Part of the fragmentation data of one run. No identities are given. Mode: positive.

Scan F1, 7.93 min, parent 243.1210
m/z;Int.
52.9992;6
84.9596;18
116.9311;9
136.9286;11
149.0268;13
167.0064;7
170.9450;5
172.9338;9
178.8792;11
178.9367;6
179.9328;7
180.9959;14
182.9760;9
183.0515;7
185.0804;7
192.9365;29
196.9177;6
196.9882;6
204.9460;15
210.9019;9
210.9966;14
243.1198;100

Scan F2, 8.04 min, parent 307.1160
m/z;Int.
80.9467;10
80.9561;2
102.0542;12
113.9774;27
141.0255;6
141.0595;1
173.0898;23
194.8594;9
210.8812;8
244.1688;1
244.9208;3
254.9030;5
256.8932;6
256.9193;25
256.9716;13
257.9135;8
277.2097;2
288.8066;5
288.9113;19
288.9605;2
289.2018;2
307.1164;100

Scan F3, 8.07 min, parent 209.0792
m/z;Int.
60.0543;18
68.9807;5
84.9587;16
89.0467;38
91.0846;11
112.9628;43
112.9913;5
113.0139;2
129.0370;6
130.9656;7
130.9891;9
133.0055;13
145.9592;10
150.0431;2
158.9550;3
161.0323;12
162.9090;8
172.9588;14
177.0319;20
177.1047;2
191.0667;100
209.0790;8

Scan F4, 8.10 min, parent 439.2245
m/z;Int.
82.9434;5
87.0441;10
95.0452;5
98.9805;10
141.0492;11
189.0420;6
207.0591;12
213.1086;10
214.1189;7
215.0910;11
233.1612;7
253.0638;7
281.0643;6
289.1252;6
301.1612;7
312.9684;9
319.1379;5
347.1691;6
351.3498;9
363.1555;5
382.8189;8
421.2032;100

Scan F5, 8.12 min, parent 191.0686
m/z;Int.
84.9601;100
88.9492;15
99.9207;3
112.9853;1
116.0120;1
121.0635;11
127.0105;29
128.9422;11
131.0200;2
140.9179;13
140.9601;14
145.0161;6
154.9795;13
155.0168;1
163.0186;9
172.9364;9
181.9202;15
187.1230;25

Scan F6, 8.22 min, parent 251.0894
m/z;Int.
83.0214;58
84.9576;52
85.0272;96
123.0403;26
148.9556;35
163.0735;78
164.9444;22
174.8874;15
174.9181;50
186.9911;64
189.9427;41
193.0786;59
198.9050;42
200.9209;100
201.0106;42
202.8948;45
204.9039;67
205.0053;54
207.0947;74
207.1732;56
214.9383;45
230.8325;35

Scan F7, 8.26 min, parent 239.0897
m/z;Int.
84.9609;21
105.0689;6
135.0777;5
141.0012;13
143.0519;4
162.9467;8
164.9408;9
165.0886;7
174.9500;37
188.9360;8
188.9548;7
189.9711;9
191.9250;8
193.1556;7
194.9021;17
204.8941;6
205.9795;4
206.9516;14
206.9792;10
207.2003;4
220.9929;7
239.0878;100

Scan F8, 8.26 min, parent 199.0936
m/z;Int.
59.0706;29
84.9606;91
98.9771;23
106.9473;20
108.9570;17
110.9780;22
120.9550;53
134.9438;28
138.9712;24
146.9985;22
148.9578;40
149.0061;19
150.9653;18
151.0194;20
166.9153;28
166.9598;100
167.0146;18
180.9756;72
181.0069;33
182.0336;24
194.9076;30
199.0935;27

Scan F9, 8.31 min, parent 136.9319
m/z;Int.
61.0571;1
84.9568;10
90.9496;4
90.9942;6
92.9743;5
98.9823;10
100.9702;9
103.0138;4
118.9196;2
118.9542;8
119.0070;6
121.0183;8
136.9312;100

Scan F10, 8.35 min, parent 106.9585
m/z;Int.
74.9312;79
75.0027;38
77.0172;100
88.9530;8
89.0191;14
89.0398;5
90.9766;9
97.9602;7
106.9576;87

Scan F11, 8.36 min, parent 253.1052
m/z;Int.
55.0524;100
84.9560;31
88.9527;40
146.9318;27
165.1403;21
170.9039;55
176.9995;45
188.9081;80
189.0394;41
190.9388;18
192.9693;34
194.0824;63
195.0853;55
202.9655;46
206.9086;59
206.9545;54
207.1001;31
209.8948;22
216.9357;36
221.0036;33
234.9537;61
253.1035;34

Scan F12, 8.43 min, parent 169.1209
m/z;Int.
57.0545;2
69.0711;7
76.9266;2
78.9669;4
90.9501;9
93.0006;5
100.0752;2
103.0148;3
108.9658;4
118.9198;42
118.9547;1
119.0082;14
121.0170;3
122.9417;5
123.0014;3
123.0791;3
133.0259;14
136.9316;100
136.9908;1
137.1212;1
147.9138;5
169.1183;16

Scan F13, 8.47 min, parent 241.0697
m/z;Int.
84.9571;25
121.0676;42
121.0934;5
148.9560;30
159.8999;62
159.9450;4
162.9464;41
163.0023;2
167.0318;9
173.0686;8
177.0138;17
177.0725;1
178.8308;5
181.0486;100
181.8065;5
208.9081;5
220.1034;21
220.1766;2
223.0894;9
223.2658;4

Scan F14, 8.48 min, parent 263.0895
m/z;Int.
84.9595;59
111.1166;36
131.0117;41
137.1300;69
156.8883;29
169.9097;41
182.9137;54
182.9333;47
184.9990;23
198.8761;88
205.0849;72
212.8279;52
213.0822;100
214.8818;17
216.9140;25
217.0722;47
226.9626;17
230.9325;21
231.0879;28
244.9497;27
247.1290;26
263.0916;44

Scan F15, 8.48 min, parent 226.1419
m/z;Int.
74.9320;25
84.9605;25
109.1043;16
133.1000;13
134.0981;11
146.0270;9
154.9348;4
156.9530;11
157.9969;18
159.9583;7
161.0337;4
166.9241;19
175.9686;27
179.8979;21
180.0728;9
181.1295;12
194.0382;18
194.1151;100
194.9378;40
195.1180;24
208.0689;20
226.1436;9

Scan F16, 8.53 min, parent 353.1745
m/z;Int.
89.0199;49
89.0590;49
177.0732;32
177.1117;28
185.0339;9
192.9511;22
221.1057;100
252.1254;8
265.1631;18
274.2407;12
302.8703;13
303.8084;11
312.2371;13
320.9056;90
320.9371;35
321.0481;82
321.9710;16
334.8670;20
334.9415;47
334.9920;47
337.9541;30
350.7078;9

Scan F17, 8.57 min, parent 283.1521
m/z;Int.
84.9595;28
89.0563;11
111.0034;11
139.0732;26
160.0342;14
169.0458;20
177.1302;14
189.0904;35
190.8912;11
195.1353;34
195.1498;13
200.9252;15
204.9024;24
209.0659;18
211.0591;18
214.9383;11
218.9398;43
223.0431;34
228.9679;9
251.0515;27
265.1433;16
283.1547;100

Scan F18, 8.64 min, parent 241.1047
m/z;Int.
125.0464;23
125.0909;2
137.0604;29
156.9525;26
158.9295;38
164.9182;13
164.9455;21
164.9677;3
190.9404;45
191.1643;7
195.1013;15
196.9152;9
223.0605;34
241.1035;100

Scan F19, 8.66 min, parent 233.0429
m/z;Int.
56.9627;9
74.9339;21
84.9593;48
98.9771;29
131.0504;100
131.0980;4
136.0133;20
136.0366;4
136.9317;73
168.8584;14
168.9960;27
170.9528;36
177.9334;69
178.1161;4
178.9317;40
186.9502;22
196.8618;27
200.9655;54
201.0344;12
204.8893;25
214.9384;55
215.0346;14

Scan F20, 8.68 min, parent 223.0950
m/z;Int.
84.9569;32
118.9169;21
159.9460;18
160.9092;26
160.9265;9
172.9330;100
176.0483;25
176.9576;26
179.0384;2
190.9101;28
191.0490;12
191.0683;10
204.9797;24
205.0535;33
205.1187;16
223.0967;7

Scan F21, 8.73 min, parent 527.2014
m/z;Int.
72.0789;3
93.0701;4
167.1038;2
171.0253;3
172.1188;2
189.0421;6
209.1110;2
233.0703;4
237.0523;3
277.0994;5
296.9012;2
303.1131;2
319.1359;4
349.2061;1
378.0538;2
405.1683;2
409.1623;2
418.9984;2
451.0135;2
453.2018;100
454.2062;3
525.2682;2

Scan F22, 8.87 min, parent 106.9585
m/z;Int.
58.9677;6
59.0076;69
59.0375;2
66.9880;4
69.9547;6
74.9316;100
75.0025;87
77.0184;17
79.0533;1
84.9589;3
88.9538;15
89.0178;27

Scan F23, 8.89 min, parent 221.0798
m/z;Int.
84.9604;100
85.9656;18
90.9743;4
112.9716;18
142.9338;30
142.9896;19
144.9144;17
144.9871;9
145.0164;12
156.8858;8
160.9741;19
168.9198;24
169.0499;8
174.8786;17
188.8270;6
188.8614;22
188.8798;34
202.8997;5
203.0676;8
203.1025;5
203.9807;15
221.0763;30

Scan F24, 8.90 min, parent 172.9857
m/z;Int.
68.9807;3
84.9561;4
108.9536;4
111.9790;2
124.9633;6
128.9432;6
128.9656;11
129.0005;2
134.9406;6
140.9522;5
140.9809;4
141.0025;10
141.0160;8
141.0399;13
141.1049;1
143.0316;9
149.9378;10
152.9751;4
154.9409;11
154.9769;24
157.8779;1
172.9868;100

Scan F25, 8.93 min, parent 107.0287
m/z;Int.
59.0072;76
74.9311;100
75.0038;66
75.9796;3
77.0182;5
78.9244;10
78.9843;7
88.9524;34
89.0206;3
107.0308;7

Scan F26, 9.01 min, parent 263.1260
m/z;Int.
84.9583;21
118.9449;3
124.9908;5
125.0180;6
154.9273;2
157.8898;14
171.0120;2
173.0460;3
180.8761;4
182.9320;15
195.0317;7
198.9410;17
202.8236;10
206.9438;2
212.9502;6
226.8997;5
226.9628;4
230.8944;7
231.0804;2
244.8074;8
245.0650;4
263.1255;100

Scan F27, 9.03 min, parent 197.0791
m/z;Int.
84.9587;100
86.9509;5
88.9524;25
99.0418;19
100.9543;47
102.9718;34
103.0025;2
103.0138;1
106.9824;13
123.0267;15
133.0261;22
135.0075;31
146.9601;11
147.0360;6
150.9981;2
151.1096;41
151.1765;2
158.8964;7
159.8351;2
172.9704;19
178.9318;15
178.9750;13

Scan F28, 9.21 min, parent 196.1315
m/z;Int.
61.0405;37
61.0625;2
84.9573;100
95.0835;70
95.1330;3
123.9116;15
139.1234;18
150.9128;22
154.9488;4
163.9685;40
176.1450;17
178.9094;40
181.1373;2
196.1343;54

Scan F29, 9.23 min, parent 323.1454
m/z;Int.
102.0619;9
139.0740;16
145.0136;13
167.0616;13
177.0898;19
180.1376;9
193.0464;8
196.8751;9
204.8831;10
204.9563;11
244.9600;9
245.0559;10
263.1263;31
272.9535;10
274.9021;14
277.0711;13
288.0840;12
304.8865;11
304.9013;12
305.1388;21
314.1479;13
323.1459;100

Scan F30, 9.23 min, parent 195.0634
m/z;Int.
84.9592;100
84.9849;2
89.0577;27
105.0082;12
109.0619;25
113.8712;3
118.1363;4
130.9474;5
130.9669;27
135.1141;5
138.9338;5
144.9589;21
144.9948;2
147.0237;21
150.8710;11
162.9328;17
167.0037;15
177.0257;6
188.9605;3
195.0617;3

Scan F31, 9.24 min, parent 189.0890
m/z;Int.
56.9634;59
74.9372;5
84.9601;100
97.0435;28
109.0645;64
126.9567;20
139.9811;35
157.0101;35
170.9583;7
174.9467;28

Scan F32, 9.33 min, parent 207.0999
m/z;Int.
56.9652;41
56.9889;2
76.9274;19
83.0150;1
84.9600;100
85.0105;3
87.9577;6
92.9508;19
100.9461;3
117.0021;14
121.0672;20
146.0222;1
156.9677;18
170.9897;18
174.9843;26
175.1301;6
188.9485;16
189.1096;12

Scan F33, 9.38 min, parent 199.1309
m/z;Int.
84.9600;74
120.9502;7
121.9559;13
124.9274;2
126.9641;3
135.0176;9
136.9834;12
138.9644;15
139.0014;10
139.0197;2
150.9639;9
150.9982;17
166.9599;14
166.9867;2
167.0457;19
167.1084;1
180.9082;1
199.1296;100

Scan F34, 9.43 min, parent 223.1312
m/z;Int.
69.9016;14
84.9597;30
98.9865;13
104.9942;50
120.0800;49
122.9656;87
130.9212;40
140.9866;25
144.9202;48
146.9592;81
148.9510;72
158.9840;24
160.9689;52
162.9474;38
172.9520;18
177.9013;10
180.8993;86
190.9436;100
190.9586;30
194.9104;29
205.9558;24
223.1286;22

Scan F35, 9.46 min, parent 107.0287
m/z;Int.
59.0070;57
69.9552;9
74.9305;81
74.9612;2
75.0016;100
75.0424;2
75.0799;1
76.0876;5
77.0154;17
77.0364;8
89.0153;25
91.0529;23

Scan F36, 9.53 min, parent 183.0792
m/z;Int.
73.0474;5
103.0135;25
107.0888;29
108.9297;7
108.9674;6
109.0987;15
118.9194;20
119.0087;15
125.0955;17
130.9461;20
133.0251;100
136.9314;61
139.0441;7
141.0240;12
146.9650;28
147.0376;9
147.0704;28
150.9615;14
151.0327;11
152.0719;16
155.1074;21
164.9321;11

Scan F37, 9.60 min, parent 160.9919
m/z;Int.
56.9404;11
68.9821;15
78.9216;6
81.9655;2
82.9526;5
83.0095;7
84.9599;19
85.0256;6
86.9897;14
96.9947;4
101.0047;14
111.8909;2
114.9604;4
116.9306;17
117.0012;100
117.0299;6
118.9160;4
129.0025;20
129.0128;17
135.9878;10
149.0403;9
160.9917;78

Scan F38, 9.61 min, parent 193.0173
m/z;Int.
55.0535;16
160.9533;12
160.9921;100
161.0396;24
161.1941;7
175.9597;11
178.9969;6
193.0172;54

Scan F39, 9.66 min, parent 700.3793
m/z;Int.
71.0475;4
272.1566;6
293.1759;3
566.3193;2
583.2772;4
587.5012;2
599.0765;8
602.7930;8
620.6014;2
643.8983;8
662.2411;8
671.0612;8
691.1458;3
694.5518;8
696.9012;8
697.6027;8
697.6982;11
698.0256;8
698.4927;8
698.7420;11
698.8148;11
700.3761;100

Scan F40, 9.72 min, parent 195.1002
m/z;Int.
68.9818;29
69.0079;2
84.9609;100
92.9982;7
98.9870;2
107.0477;10
125.0808;24
130.9494;11
132.9644;10
133.0022;13
133.0217;4
134.9423;20
138.1402;2
147.0199;2
148.9573;8
163.0134;6
167.1530;3
176.9021;13
177.0210;16
177.1882;2
180.9970;4
195.0993;23

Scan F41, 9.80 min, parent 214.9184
m/z;Int.
84.9593;4
136.9337;5
165.0055;9
165.0436;1
166.9103;7
170.9249;12
179.1045;13
182.9367;55
182.9865;2
183.0182;9
186.9833;4
190.9767;4
196.9575;7
196.9980;5
197.0365;2
197.0617;5
197.1151;4
198.8264;2
214.9185;100

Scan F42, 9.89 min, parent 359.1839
m/z;Int.
197.1153;1
295.1040;1
299.0541;1
327.0707;2
341.1511;1
341.1891;1
343.8834;4
351.2000;3
359.1847;100

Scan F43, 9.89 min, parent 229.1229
m/z;Int.
84.9578;100
84.9820;4
127.1097;84
140.9157;53
180.9923;9
185.1124;57
196.9903;13
197.0768;68
211.1041;28
229.1190;64

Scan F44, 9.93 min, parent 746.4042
m/z;Int.
193.1154;3
297.1767;6
428.8732;5
437.2580;3
686.6100;9
709.3170;5
716.9252;8
719.3860;4
725.9402;2
729.7568;6
732.3443;9
737.7320;9
738.0356;9
739.7148;8
742.5114;2
743.2956;2
743.7683;11
744.3220;3
744.5337;6
744.7333;8
744.8122;2
746.4021;100

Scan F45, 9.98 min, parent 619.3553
m/z;Int.
611.2221;10
611.8056;6
612.9209;6
613.5092;6
613.6866;7
614.0472;7
614.4866;6
614.7017;6
615.2661;6
616.1326;6
616.2953;7
616.4772;6
616.5706;7
616.8301;6
617.0244;6
617.1294;10
617.2184;8
617.4070;7
617.4800;8
617.6126;7
617.7127;9
619.3549;100

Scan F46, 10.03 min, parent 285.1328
m/z;Int.
81.0686;18
111.0789;25
113.0441;33
131.0694;19
134.1059;18
140.1416;35
168.9685;21
176.9934;16
179.9047;16
192.9989;22
193.0720;16
206.9045;18
207.1382;21
209.0799;18
211.0831;38
211.8612;20
234.9120;25
234.9472;49
238.9274;22
248.9218;16
249.9026;21
285.1317;100

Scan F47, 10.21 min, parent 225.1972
m/z;Int.
68.9821;33
84.9591;100
123.0423;82
155.1168;49
158.8744;13
160.9910;55
163.0329;60
176.9626;40
178.9479;71
192.9126;8
192.9380;56
192.9656;8
208.1319;42

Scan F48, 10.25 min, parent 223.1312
m/z;Int.
54.0043;9
80.0010;28
84.9596;20
85.0972;10
105.0086;54
152.0982;11
178.9848;19
191.0107;25
191.1026;100
191.1740;2
204.8854;15
204.9625;13

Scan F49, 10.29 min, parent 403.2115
m/z;Int.
215.0674;1
316.9178;1
329.8889;1
371.0664;1
371.8100;2
395.2288;12
403.2107;100

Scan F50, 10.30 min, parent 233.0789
m/z;Int.
70.9778;22
84.9581;50
84.9861;2
105.0688;33
145.0125;13
159.9535;24
172.9326;45
184.9238;47
187.0269;4
196.9498;24
215.0521;38
233.0781;100

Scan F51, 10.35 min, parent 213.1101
m/z;Int.
84.9601;100
100.9566;3
115.0747;83
115.1117;5
123.0600;23
140.9820;22
148.9551;38
150.9648;45
163.0138;87
194.9113;9
195.0096;40
213.1080;23

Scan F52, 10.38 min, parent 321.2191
m/z;Int.
55.0529;31
84.0850;44
100.1116;100
101.1137;30
110.0599;48
111.0613;42
112.0753;59
141.1136;30
209.1657;39
227.1773;43
234.9323;34
236.9710;39
247.1420;38
248.1421;36
252.8448;72
265.1190;37
267.1924;72
271.8705;38
272.8592;74
273.1877;40
304.2181;48
305.8828;100

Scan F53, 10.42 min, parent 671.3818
m/z;Int.
290.1815;2
482.6906;3
484.1047;4
543.8280;2
652.6277;4
657.3573;4
658.5127;4
658.7753;4
662.0001;4
662.9217;4
663.4207;4
663.7538;4
665.2905;2
666.0455;4
666.9319;2
668.3536;4
668.8108;6
669.2698;6
669.3486;5
669.4323;7
669.6456;4
671.3833;100

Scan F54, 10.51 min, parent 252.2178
m/z;Int.
108.0138;13
132.0275;26
153.0195;75
163.0421;59
163.8248;19
176.0589;4
189.2133;9
195.0632;73
195.0906;11
204.9093;79
206.9805;37
207.1598;100
207.9568;21
234.8860;80

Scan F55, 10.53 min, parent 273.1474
m/z;Int.
83.0485;14
98.9744;21
98.9968;2
107.0463;7
126.9812;11
173.1302;6
179.0344;6
204.9937;2
206.9844;14
209.0494;31
218.9661;5
224.8900;14
227.0597;23
230.1465;19
241.0145;10
273.1489;100

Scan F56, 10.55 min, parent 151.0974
m/z;Int.
55.9348;16
60.9854;23
79.0199;3
84.9598;31
86.9614;51
88.9754;19
88.9991;60
89.0594;10
93.0129;26
95.0144;23
103.0136;100
119.9794;3
120.9901;7
122.9474;5
133.0228;27

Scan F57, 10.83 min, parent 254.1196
m/z;Int.
55.0526;23
84.9595;36
106.0736;13
130.9456;6
189.9439;26
203.9675;38
204.0004;4
222.7578;11
227.8743;19
236.1368;7
242.1230;47
254.1173;100

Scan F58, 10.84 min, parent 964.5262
m/z;Int.
69.0332;4
767.0642;8
859.4153;8
864.6262;8
867.2864;5
890.7931;5
922.7256;8
926.2553;8
929.0338;4
931.3032;8
946.4498;8
946.5341;7
947.8842;6
961.0910;8
961.7314;9
961.9453;9
962.1852;9
962.2875;4
962.4714;9
962.7416;8
962.9200;9
964.5352;100

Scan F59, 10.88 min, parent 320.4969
m/z;Int.
55.0530;100
55.0822;7
83.0452;21
91.0506;41
133.0853;36
145.0141;68
145.0580;7
174.0677;47
174.0887;8
218.0983;22
228.2478;54
233.0603;6
240.1110;68
262.1250;75
263.1220;18
268.8674;92
284.8690;25
288.9257;14
291.1809;10

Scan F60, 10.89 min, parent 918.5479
m/z;Int.
707.9441;35
824.2347;34
827.4214;34
839.7170;34
871.2808;34
877.1028;34
879.8479;36
885.5354;34
896.3932;35
899.1717;36
900.6294;36
913.3506;74
913.7886;36
915.3340;36
916.2916;56
916.3616;45
916.4270;43
916.6944;100

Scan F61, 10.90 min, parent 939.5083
m/z;Int.
705.1954;13
767.9875;13
808.3301;13
816.1620;13
863.0660;13
869.5135;13
871.1858;13
895.7477;13
897.2945;13
903.5805;13
911.1196;13
914.5379;13
926.9939;13
930.6516;14
931.7961;14
932.2732;14
935.6357;13
936.3599;14
937.1709;13
937.5386;26
937.8609;13
939.4966;100

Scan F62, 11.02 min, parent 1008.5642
m/z;Int.
744.4159;6
779.4579;4
812.9085;7
834.1028;6
888.3379;7
943.5675;7
986.5425;6
1001.6436;7
1003.3959;7
1004.8798;2
1005.3530;7
1005.4775;8
1005.7345;7
1005.7980;7
1006.1064;12
1006.3610;2
1006.6923;6
1006.7430;10
1006.7990;3
1006.9672;7
1007.0032;9
1008.5540;100

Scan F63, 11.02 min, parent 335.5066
m/z;Int.
89.0581;100
123.0406;70
171.1169;29
177.1102;44
189.0420;90
215.9224;32
217.0860;44
218.0972;82
229.0991;25
233.0700;75
240.1166;58
262.1240;21
266.8894;27
270.9039;35
277.0976;69
277.1217;29
289.1353;57
291.8160;47
293.1461;75
303.1173;23
321.1181;33
328.1619;52

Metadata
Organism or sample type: Mus musculus
Acquired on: 6545 Q-TOF LC/MS
Study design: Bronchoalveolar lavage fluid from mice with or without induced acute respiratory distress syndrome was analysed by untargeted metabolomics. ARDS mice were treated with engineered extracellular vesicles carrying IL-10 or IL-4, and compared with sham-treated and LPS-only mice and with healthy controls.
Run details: treatment: LPS, no vesicle treatment; extract: chloroform-methanol-water (1:3:1); material: bronchoalveolar lavage fluid; health: ARDS (acute respiratory distress syndrome); latitude and longitude as deposited: 40.00 N, 83.02 W
Dataset: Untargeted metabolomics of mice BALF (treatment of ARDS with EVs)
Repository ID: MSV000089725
